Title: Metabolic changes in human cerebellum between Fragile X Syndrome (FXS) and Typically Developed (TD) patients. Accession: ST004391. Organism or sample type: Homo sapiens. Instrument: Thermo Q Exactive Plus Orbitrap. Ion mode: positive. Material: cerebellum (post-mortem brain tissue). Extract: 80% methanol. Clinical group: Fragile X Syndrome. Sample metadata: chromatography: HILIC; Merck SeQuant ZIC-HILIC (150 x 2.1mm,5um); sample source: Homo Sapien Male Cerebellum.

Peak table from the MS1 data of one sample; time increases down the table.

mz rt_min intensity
398.033 8.37 1.5e5
304.161 8.37 1.2e5
173.092 8.37 1.1e5
147.136 8.37 1.0e5
286.158 8.37 6.7e4
166.086 8.37 5.4e4
148.097 8.39 8.7e4
163.978 8.39 6.2e4
116.034 8.39 4.7e4
315.202 8.39 4.6e4
112.076 8.39 4.0e4
148.004 8.42 2.9e5
263.994 8.42 1.1e5
251.070 8.42 8.2e4
212.084 8.42 8.1e4
402.234 8.42 6.8e4
222.968 8.42 6.2e4
560.470 8.42 5.8e4
115.954 8.42 4.8e4
160.097 8.42 4.4e4
208.169 8.42 4.2e4
358.234 8.42 3.8e4
89.060 8.42 3.6e4
155.043 8.44 8.7e4
329.193 8.44 6.7e4
186.017 8.44 5.8e4
360.150 8.44 4.6e4
99.056 8.44 4.5e4
114.980 8.44 3.9e4
213.123 8.44 3.5e4
100.051 8.44 2.7e4
365.105 8.47 2.7e5
169.986 8.47 2.0e5
185.960 8.47 9.8e4
191.040 8.47 8.8e4
201.160 8.47 8.7e4
576.193 8.47 8.5e4
314.951 8.47 8.4e4
364.873 8.47 6.8e4
708.513 8.47 5.9e4
388.181 8.47 5.4e4
156.138 8.47 5.3e4
349.992 8.47 3.7e4
158.991 8.47 3.3e4
258.145 8.47 2.9e4
200.013 8.49 5.5e4
316.212 8.49 4.2e4
159.989 8.49 3.2e4
445.165 8.49 2.5e4
353.207 8.49 2.2e4
117.960 8.52 1.2e5
145.061 8.52 3.5e4
276.155 8.52 3.0e4
177.106 8.52 2.7e4
172.060 8.54 2.8e5
212.053 8.54 2.0e5
146.045 8.54 8.8e4
263.081 8.54 7.8e4
116.962 8.54 6.1e4
91.030 8.54 5.4e4
74.095 8.54 5.4e4
128.954 8.54 4.2e4
144.927 8.54 4.2e4
680.480 8.54 3.7e4
143.118 8.54 2.8e4
199.996 8.54 2.5e4
104.076 8.56 9.4e4
298.956 8.56 9.1e4
532.384 8.56 8.1e4
365.207 8.56 7.4e4
228.027 8.56 6.6e4
79.042 8.56 6.1e4
267.174 8.56 3.8e4
234.185 8.56 3.4e4
265.115 8.56 2.7e4
110.060 8.56 2.5e4
128.071 8.59 3.0e5
80.050 8.59 2.7e5
202.071 8.59 1.0e5
74.099 8.59 6.5e4
175.131 8.59 4.4e4
385.992 8.59 4.0e4
150.014 8.59 3.8e4
301.187 8.59 3.6e4
105.068 8.61 1.4e5
352.054 8.61 1.0e5
181.014 8.61 4.8e4
142.086 8.61 3.5e4
168.044 8.64 1.4e5
163.053 8.64 8.6e4
82.066 8.64 6.1e4
380.095 8.64 5.6e4
366.006 8.64 4.7e4
228.196 8.64 4.5e4
180.067 8.64 3.3e4
140.986 8.66 1.6e5
381.079 8.66 1.5e5
179.048 8.66 1.2e5
192.024 8.66 1.1e5
227.114 8.66 1.1e5
331.197 8.66 8.6e4
364.121 8.66 8.2e4
568.184 8.66 7.5e4
216.007 8.66 7.1e4
567.111 8.66 5.9e4
338.182 8.66 5.3e4
310.176 8.66 4.7e4
577.413 8.66 4.4e4
170.022 8.66 4.2e4
228.038 8.66 4.0e4
95.086 8.66 3.7e4
758.221 8.66 3.4e4
205.118 8.68 1.1e5
364.010 8.68 9.9e4
260.027 8.68 9.2e4
263.074 8.68 8.9e4
545.129 8.68 7.5e4
601.048 8.68 6.3e4
541.160 8.68 6.0e4
235.080 8.68 5.5e4
431.235 8.68 4.6e4
225.196 8.68 4.5e4
232.170 8.68 4.0e4
170.117 8.68 3.0e4
523.146 8.71 2.1e5
175.071 8.71 1.9e5
519.179 8.71 1.3e5
261.108 8.71 1.3e5
214.099 8.71 1.1e5
212.085 8.71 1.0e5
579.066 8.71 8.9e4
252.107 8.71 8.5e4
303.177 8.71 6.0e4
233.059 8.71 5.9e4
212.064 8.71 5.6e4
128.996 8.71 5.0e4
156.102 8.71 4.0e4
241.180 8.71 3.9e4
399.250 8.71 3.8e4
94.066 8.71 3.7e4
158.118 8.71 3.7e4
125.107 8.71 3.6e4
274.274 8.71 3.5e4
76.040 8.73 2.8e5
419.036 8.73 2.0e5
329.149 8.73 1.9e5
449.133 8.73 1.2e5
148.070 8.73 1.0e5
373.015 8.73 9.1e4
212.106 8.73 8.8e4
342.139 8.73 7.9e4
148.044 8.73 7.3e4
392.885 8.73 6.5e4
172.986 8.73 5.6e4
358.208 8.73 5.4e4
279.012 8.73 5.3e4
190.082 8.73 5.3e4
184.181 8.73 4.4e4
75.094 8.73 4.3e4
188.092 8.73 4.1e4
738.201 8.73 3.8e4
214.012 8.76 1.9e5
131.034 8.76 1.8e5
85.029 8.76 1.4e5
297.108 8.76 1.4e5
130.044 8.76 1.3e5
172.116 8.76 1.2e5
150.076 8.76 1.2e5
189.098 8.76 1.0e5
668.156 8.76 1.0e5
646.174 8.76 9.3e4
130.054 8.76 9.1e4
239.970 8.76 7.7e4
702.093 8.76 7.5e4
171.138 8.76 7.4e4
752.514 8.76 5.2e4
130.061 8.76 5.0e4
217.061 8.76 4.5e4
861.228 8.76 4.2e4
210.197 8.76 4.1e4
170.042 8.76 4.0e4
246.010 8.76 3.7e4
133.076 8.78 2.7e5
170.092 8.78 2.2e5
98.985 8.78 1.9e5
195.003 8.78 1.7e5
203.012 8.78 8.5e4
509.020 8.78 8.4e4
333.188 8.78 8.1e4
475.082 8.78 6.7e4
168.069 8.78 6.6e4
100.051 8.78 5.6e4
294.040 8.78 5.0e4
201.017 8.80 2.2e5
247.002 8.80 2.2e5
421.031 8.80 1.1e5
634.091 8.80 9.4e4
286.033 8.80 9.1e4
566.088 8.80 7.8e4
131.047 8.80 7.4e4
347.203 8.80 7.3e4
437.084 8.80 5.0e4
133.097 8.80 4.3e4
189.122 8.80 4.2e4
125.000 8.83 2.5e5
421.111 8.83 2.5e5
185.071 8.83 2.0e5
353.028 8.83 1.8e5
247.153 8.83 1.5e5
148.041 8.83 1.4e5
457.243 8.83 1.3e5
148.119 8.83 7.6e4
140.011 8.83 5.2e4
164.092 8.83 4.9e4
206.083 8.83 4.3e4
176.059 8.83 3.8e4
114.055 8.83 3.7e4
251.070 8.83 3.1e4
86.097 8.85 2.5e5
429.221 8.85 1.2e5
379.028 8.85 7.8e4
109.076 8.85 4.4e4
392.551 8.88 1.6e5
290.146 8.88 8.8e4
289.187 8.88 6.6e4
214.059 8.88 6.4e4
283.998 8.88 6.0e4
321.954 8.88 5.7e4
441.018 8.88 4.9e4
219.147 8.88 4.7e4
224.027 8.88 4.4e4
368.425 8.88 4.1e4
150.027 8.88 3.9e4
429.237 8.90 2.8e5
381.103 8.90 2.2e5
145.061 8.90 1.0e5
221.113 8.90 9.8e4
339.013 8.90 9.4e4
427.106 8.90 9.4e4
387.045 8.90 6.8e4
305.980 8.90 6.3e4
124.087 8.90 6.0e4
184.156 8.90 5.7e4
184.056 8.90 5.7e4
147.113 8.90 5.3e4
275.171 8.90 5.0e4
200.139 8.90 3.9e4
277.163 8.90 3.6e4
337.017 8.92 2.2e5
424.195 8.92 1.7e5
262.139 8.92 1.2e5
184.084 8.92 1.2e5
84.081 8.92 1.0e5
401.215 8.92 8.5e4
198.085 8.92 7.7e4
405.020 8.92 5.8e4
194.103 8.92 5.6e4
247.092 8.92 5.4e4
487.253 8.92 5.1e4
229.012 8.92 4.9e4
138.055 8.92 4.3e4
304.175 8.92 3.1e4
365.012 8.95 2.1e5
144.065 8.95 1.8e5
116.034 8.95 1.7e5
373.030 8.95 1.0e5
130.086 8.95 9.4e4
204.087 8.95 8.3e4
367.007 8.95 8.3e4
358.999 8.95 6.2e4
403.084 8.95 4.6e4
708.512 8.95 4.1e4
302.135 8.95 4.0e4
172.112 8.95 4.0e4
320.156 8.95 3.9e4
223.033 8.95 3.4e4
452.217 8.97 2.6e5
220.019 8.97 1.6e5
157.074 8.97 8.0e4
116.071 8.97 7.4e4
235.993 8.97 6.7e4
386.994 8.97 6.3e4
249.054 8.97 6.0e4
395.012 8.97 3.5e4
169.097 8.97 3.3e4
169.058 8.97 3.0e4
285.119 9.00 2.0e5
242.126 9.00 1.3e5
231.989 9.00 1.2e5
182.022 9.00 9.0e4
74.024 9.00 8.5e4
240.132 9.00 6.2e4
375.025 9.00 3.8e4
405.197 9.00 3.5e4
75.056 9.00 3.4e4
582.061 9.00 3.1e4
117.066 9.00 2.9e4
323.002 9.02 2.4e5
188.997 9.02 1.9e5
230.023 9.02 1.5e5
224.103 9.02 1.2e5
274.013 9.02 1.2e5
141.983 9.02 1.0e5
344.984 9.02 9.9e4
324.997 9.02 9.1e4
312.178 9.02 8.0e4
227.010 9.02 7.7e4
336.140 9.02 7.5e4
459.248 9.02 6.8e4
234.984 9.02 5.6e4
279.085 9.02 5.6e4
93.045 9.02 5.3e4
181.015 9.02 5.3e4
362.203 9.02 3.9e4
346.979 9.02 3.5e4
125.972 9.02 3.4e4
164.136 9.02 2.3e4
263.111 9.04 1.5e5
373.544 9.04 8.9e4
274.069 9.04 4.1e4
112.095 9.04 3.6e4
187.108 9.04 2.7e4
212.165 9.04 2.3e4
173.021 9.07 1.5e5
305.182 9.07 1.3e5
178.009 9.07 1.1e5
241.080 9.07 9.9e4
351.193 9.07 6.2e4
678.106 9.07 4.2e4
193.983 9.07 3.7e4
335.064 9.07 3.4e4
314.951 9.07 3.1e4
284.172 9.09 1.2e5
252.973 9.09 1.0e5
292.150 9.09 4.7e4
254.968 9.09 4.7e4
257.053 9.09 4.7e4
134.118 9.09 3.4e4
392.287 9.09 2.8e4
153.091 9.09 2.3e4
200.128 9.09 2.2e4
271.103 9.12 1.1e5
373.878 9.12 6.2e4
201.123 9.12 4.9e4
270.142 9.12 3.8e4
216.985 9.12 3.0e4
532.439 9.12 2.9e4
428.036 9.14 2.0e5
212.086 9.14 6.9e4
388.181 9.14 4.9e4
118.065 9.14 3.7e4
450.018 9.14 3.6e4
310.113 9.14 3.2e4
275.052 9.17 9.4e4
284.053 9.17 8.7e4
126.103 9.17 4.4e4
380.095 9.17 3.6e4
420.331 9.17 3.1e4
228.123 9.17 2.2e4
132.089 9.17 2.2e4
123.041 9.19 2.9e5
302.064 9.19 5.5e4
148.072 9.19 4.9e4
398.265 9.19 3.2e4
221.074 9.19 2.9e4
539.786 9.19 2.5e4
254.111 9.19 2.4e4
153.102 9.19 2.0e4
249.108 9.22 2.6e5
112.051 9.22 1.1e5
215.102 9.22 8.0e4
511.096 9.22 8.0e4
201.976 9.22 2.6e4
117.066 9.22 2.6e4
218.973 9.22 2.4e4
100.040 9.22 2.4e4
124.076 9.22 2.0e4
275.135 9.24 5.3e4
271.090 9.24 5.2e4
134.081 9.24 4.9e4
199.996 9.24 2.8e4
256.916 9.24 2.8e4
168.123 9.24 2.7e4
156.007 9.24 2.7e4
158.992 9.24 2.5e4
141.102 9.24 2.1e4
219.174 9.24 2.0e4
263.053 9.26 1.2e5
176.067 9.26 1.0e5
164.055 9.26 7.5e4
214.971 9.26 6.1e4
456.201 9.26 4.9e4
298.053 9.26 4.5e4
271.686 9.26 3.7e4
184.980 9.26 3.3e4
244.191 9.26 2.7e4
297.242 9.26 2.7e4
353.207 9.26 2.4e4
324.059 9.29 1.2e5
257.007 9.29 9.4e4
